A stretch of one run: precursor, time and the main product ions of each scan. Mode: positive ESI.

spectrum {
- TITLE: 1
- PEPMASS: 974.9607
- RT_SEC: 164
m/z, 相対強度
581.241, 18
637.304, 100
638.309, 6
639.312, 6
654.329, 14
659.286, 78
974.952, 83
}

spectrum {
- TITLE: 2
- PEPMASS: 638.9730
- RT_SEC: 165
m/z, 相対強度
337.024, 11
338.025, 6
393.090, 7
394.089, 8
470.120, 5
525.176, 9
526.182, 32
581.242, 18
582.245, 100
583.246, 17
}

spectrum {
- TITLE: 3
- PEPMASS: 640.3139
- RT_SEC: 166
m/z, 相対強度
339.029, 3
395.096, 2
471.119, 2
527.180, 5
528.188, 10
583.250, 13
584.249, 44
640.313, 100
}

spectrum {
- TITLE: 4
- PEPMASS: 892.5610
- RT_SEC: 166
m/z, 相対強度
195.032, 2
239.139, 4
256.263, 56
427.010, 3
581.236, 3
603.026, 7
604.030, 7
621.023, 7
621.045, 4
622.039, 11
637.304, 7
659.292, 6
735.274, 4
832.490, 3
874.332, 4
874.522, 2
875.443, 2
892.558, 100
}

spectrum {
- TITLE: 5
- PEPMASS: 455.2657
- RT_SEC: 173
m/z, 相対強度
195.036, 15
261.115, 13
321.210, 100
394.966, 9
395.242, 14
455.264, 66
}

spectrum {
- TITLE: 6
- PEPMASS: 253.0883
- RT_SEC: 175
m/z, 相対強度
59.064, 48
116.968, 82
134.978, 7
195.036, 100
253.089, 8
}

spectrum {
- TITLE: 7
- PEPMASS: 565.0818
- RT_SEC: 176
m/z, 相対強度
195.035, 24
310.995, 6
329.007, 14
371.054, 100
565.083, 8
}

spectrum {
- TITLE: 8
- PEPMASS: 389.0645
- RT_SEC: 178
m/z, 相対強度
116.968, 33
134.978, 5
195.036, 100
371.054, 19
389.064, 6
}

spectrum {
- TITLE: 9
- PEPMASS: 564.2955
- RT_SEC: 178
m/z, 相対強度
116.969, 12
195.033, 16
443.226, 64
461.219, 13
461.232, 5
461.252, 6
503.185, 4
503.916, 4
504.277, 100
}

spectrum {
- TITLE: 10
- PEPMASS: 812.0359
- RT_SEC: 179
m/z, 相対強度
441.987, 13
515.899, 7
575.955, 5
618.005, 100
812.036, 31
}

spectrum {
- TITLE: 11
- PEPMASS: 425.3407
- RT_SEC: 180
m/z, 相対強度
69.074, 3
81.075, 7
109.065, 1
109.104, 2
119.088, 2
128.122, 2
146.104, 1
150.029, 1
189.093, 4
195.037, 21
203.179, 5
227.134, 7
231.208, 4
299.233, 7
327.287, 7
365.343, 7
388.926, 4
407.319, 8
407.369, 12
425.344, 100
}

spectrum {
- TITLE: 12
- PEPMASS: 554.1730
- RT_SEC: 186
m/z, 相対強度
73.052, 4
207.032, 10
223.062, 26
267.000, 23
281.051, 25
297.082, 11
341.023, 7
355.070, 63
371.101, 100
537.145, 15
554.177, 14
}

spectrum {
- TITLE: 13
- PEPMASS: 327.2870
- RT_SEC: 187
m/z, 相対強度
57.072, 2
58.070, 2
59.059, 1
59.065, 1
77.037, 1
95.082, 1
98.984, 3
98.993, 1
146.878, 2
152.061, 11
174.986, 1
195.030, 2
251.051, 1
281.257, 5
309.170, 1
309.214, 3
327.289, 100
}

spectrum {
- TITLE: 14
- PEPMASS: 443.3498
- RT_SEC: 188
m/z, 相対強度
69.075, 11
109.101, 6
111.123, 4
123.122, 7
151.143, 5
165.090, 33
165.102, 32
167.067, 8
195.033, 10
203.105, 8
205.126, 34
219.136, 12
256.998, 13
287.280, 7
309.209, 71
309.227, 14
323.230, 38
347.261, 4
383.006, 15
383.297, 34
415.345, 16
425.293, 4
425.331, 4
443.353, 100
}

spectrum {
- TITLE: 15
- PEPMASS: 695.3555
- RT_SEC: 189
m/z, 相対強度
59.064, 11
135.062, 1
184.071, 1
195.033, 6
510.401, 2
575.129, 3
580.541, 11
580.564, 2
660.451, 1
677.268, 3
695.364, 100
}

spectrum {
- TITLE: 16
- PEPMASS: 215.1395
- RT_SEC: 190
m/z, 相対強度
53.044, 6
59.064, 5
60.087, 6
69.963, 20
84.086, 13
85.043, 7
89.034, 38
95.094, 8
102.091, 14
112.925, 49
113.037, 23
113.952, 33
114.036, 29
114.058, 4
127.086, 16
128.081, 23
131.080, 64
131.962, 14
141.959, 10
154.932, 37
154.977, 65
155.085, 10
155.109, 5
156.083, 32
156.097, 10
158.104, 10
169.093, 10
172.946, 24
173.091, 100
173.128, 74
174.007, 11
180.065, 11
197.116, 31
198.129, 61
}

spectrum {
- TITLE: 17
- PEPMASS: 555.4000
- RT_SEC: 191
m/z, 相対強度
59.062, 9
59.069, 15
195.034, 5
207.033, 7
208.031, 3
211.026, 4
211.068, 15
223.062, 22
224.066, 8
241.999, 4
267.997, 9
281.049, 11
282.052, 5
309.206, 25
354.973, 4
355.070, 14
356.067, 25
361.192, 5
361.214, 4
371.097, 16
372.101, 49
383.253, 14
390.963, 4
391.003, 4
421.186, 4
454.180, 4
495.139, 6
495.230, 62
514.269, 6
514.308, 6
537.366, 3
555.398, 100
}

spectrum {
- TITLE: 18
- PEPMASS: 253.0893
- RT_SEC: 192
m/z, 相対強度
59.064, 43
116.969, 83
134.980, 5
195.035, 100
253.088, 8
}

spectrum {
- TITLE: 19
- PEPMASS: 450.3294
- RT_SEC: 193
m/z, 相対強度
116.966, 16
134.981, 5
195.036, 100
256.296, 8
256.306, 16
308.248, 7
368.287, 8
450.331, 22
}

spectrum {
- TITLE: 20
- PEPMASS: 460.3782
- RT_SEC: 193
m/z, 相対強度
136.075, 2
164.071, 7
176.070, 2
309.213, 19
372.187, 2
414.367, 9
419.223, 19
425.321, 1
442.367, 27
460.375, 100
}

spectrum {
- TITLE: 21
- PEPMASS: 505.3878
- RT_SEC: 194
m/z, 相対強度
165.088, 31
175.127, 16
177.093, 33
217.014, 13
217.120, 4
309.211, 47
310.213, 74
311.217, 97
323.226, 5
325.228, 50
368.306, 11
383.246, 12
385.257, 12
427.019, 6
427.351, 96
427.368, 12
443.264, 6
445.276, 100
445.351, 13
445.363, 27
447.362, 13
464.229, 13
487.338, 13
487.404, 18
}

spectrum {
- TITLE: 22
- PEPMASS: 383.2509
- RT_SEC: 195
m/z, 相対強度
323.225, 100
341.237, 13
383.254, 22
}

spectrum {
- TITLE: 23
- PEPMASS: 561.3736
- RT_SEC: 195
m/z, 相対強度
217.017, 100
367.280, 11
399.167, 4
501.275, 14
561.381, 19
}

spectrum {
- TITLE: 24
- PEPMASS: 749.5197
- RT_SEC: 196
m/z, 相対強度
437.248, 4
465.245, 15
465.271, 8
615.464, 16
629.475, 14
629.504, 4
689.491, 81
705.505, 11
707.489, 5
749.514, 100
}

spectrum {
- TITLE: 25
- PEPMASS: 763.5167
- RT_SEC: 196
m/z, 相対強度
184.076, 3
309.214, 5
327.219, 2
383.250, 6
393.037, 1
401.258, 5
419.227, 4
569.294, 1
635.473, 2
635.503, 4
653.495, 8
653.526, 4
702.443, 2
703.231, 1
703.468, 2
705.442, 4
705.465, 10
722.444, 6
722.483, 2
727.542, 14
727.575, 1
728.485, 3
745.501, 2
763.514, 100
}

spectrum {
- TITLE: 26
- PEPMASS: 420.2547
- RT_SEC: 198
m/z, 相対強度
194.087, 4
217.021, 14
310.956, 5
313.005, 10
325.038, 20
336.177, 9
338.202, 100
343.044, 5
356.205, 5
379.224, 10
379.253, 8
}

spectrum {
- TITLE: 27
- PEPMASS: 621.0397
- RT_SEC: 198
m/z, 相対強度
232.980, 8
324.907, 38
340.890, 7
427.008, 100
445.014, 10
445.023, 9
603.036, 63
621.042, 95
}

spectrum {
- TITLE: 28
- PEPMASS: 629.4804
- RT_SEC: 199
m/z, 相対強度
275.201, 1
569.183, 6
629.471, 100
}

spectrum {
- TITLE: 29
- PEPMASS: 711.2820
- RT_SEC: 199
m/z, 相対強度
232.984, 6
324.909, 6
427.012, 100
445.026, 12
711.282, 91
}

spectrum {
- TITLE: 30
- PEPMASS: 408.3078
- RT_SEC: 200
m/z, 相対強度
81.023, 13
84.088, 7
116.977, 5
122.057, 7
137.085, 7
192.129, 4
195.032, 29
206.149, 8
214.152, 12
221.175, 67
229.117, 7
248.162, 9
250.176, 100
266.170, 18
307.250, 34
325.155, 11
325.221, 5
362.303, 28
408.311, 62
}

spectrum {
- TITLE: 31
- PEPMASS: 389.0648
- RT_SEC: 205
m/z, 相対強度
116.968, 33
134.978, 5
195.036, 100
371.055, 16
389.066, 5
}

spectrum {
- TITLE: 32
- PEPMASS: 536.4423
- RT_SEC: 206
m/z, 相対強度
59.067, 11
164.074, 8
176.067, 5
281.052, 20
395.355, 7
414.368, 4
431.353, 14
442.364, 9
442.396, 9
458.939, 7
460.379, 50
460.406, 12
478.389, 72
478.421, 34
495.219, 7
501.384, 7
536.436, 100
}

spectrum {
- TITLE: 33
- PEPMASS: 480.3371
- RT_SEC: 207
m/z, 相対強度
137.055, 5
177.090, 12
286.311, 97
399.360, 7
403.357, 28
445.372, 32
463.380, 100
480.339, 30
}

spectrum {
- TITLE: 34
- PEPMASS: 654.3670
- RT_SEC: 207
m/z, 相対強度
353.186, 7
581.240, 8
581.280, 12
637.305, 42
637.341, 100
}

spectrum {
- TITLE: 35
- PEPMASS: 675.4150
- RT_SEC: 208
m/z, 相対強度
116.967, 8
195.035, 100
534.394, 8
615.239, 7
}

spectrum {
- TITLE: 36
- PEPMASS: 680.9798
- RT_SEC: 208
m/z, 相対強度
116.968, 21
195.034, 51
427.010, 12
450.974, 27
450.998, 6
468.937, 6
486.955, 100
603.047, 15
621.036, 15
621.058, 7
626.997, 77
645.015, 45
645.476, 15
680.983, 66
}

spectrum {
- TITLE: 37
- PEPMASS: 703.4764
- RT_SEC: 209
m/z, 相対強度
195.036, 3
247.125, 1
391.241, 4
433.259, 2
475.268, 2
491.308, 4
502.359, 6
509.305, 9
515.323, 4
527.292, 2
597.374, 6
597.386, 2
615.390, 31
667.460, 5
685.352, 3
685.462, 17
701.230, 2
703.476, 100
}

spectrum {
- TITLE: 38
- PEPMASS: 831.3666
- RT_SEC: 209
m/z, 相対強度
116.966, 4
195.035, 48
441.993, 20
442.995, 17
618.007, 34
619.012, 88
636.017, 4
637.007, 4
637.029, 12
637.337, 26
637.362, 9
771.190, 6
771.279, 18
795.257, 4
813.033, 44
831.377, 100
}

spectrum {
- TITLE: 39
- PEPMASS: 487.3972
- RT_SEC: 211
m/z, 相対強度
146.880, 1
232.982, 3
324.912, 2
407.381, 1
423.388, 3
427.009, 11
441.386, 3
441.401, 1
445.016, 2
451.364, 2
451.382, 6
469.382, 21
487.397, 100
}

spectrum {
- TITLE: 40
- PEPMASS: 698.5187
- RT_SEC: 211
m/z, 相対強度
217.015, 56
218.023, 12
229.142, 6
487.382, 5
489.364, 9
503.373, 43
504.374, 100
517.387, 7
526.191, 4
529.383, 13
529.413, 4
581.247, 6
582.249, 7
587.011, 4
603.459, 6
611.480, 17
613.499, 12
629.464, 32
637.304, 5
638.285, 4
638.315, 20
663.473, 5
681.506, 6
698.518, 94
}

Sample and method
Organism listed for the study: Homo sapiens/Rattus norvegicus
Sample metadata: method: QTOF positive mode
Study: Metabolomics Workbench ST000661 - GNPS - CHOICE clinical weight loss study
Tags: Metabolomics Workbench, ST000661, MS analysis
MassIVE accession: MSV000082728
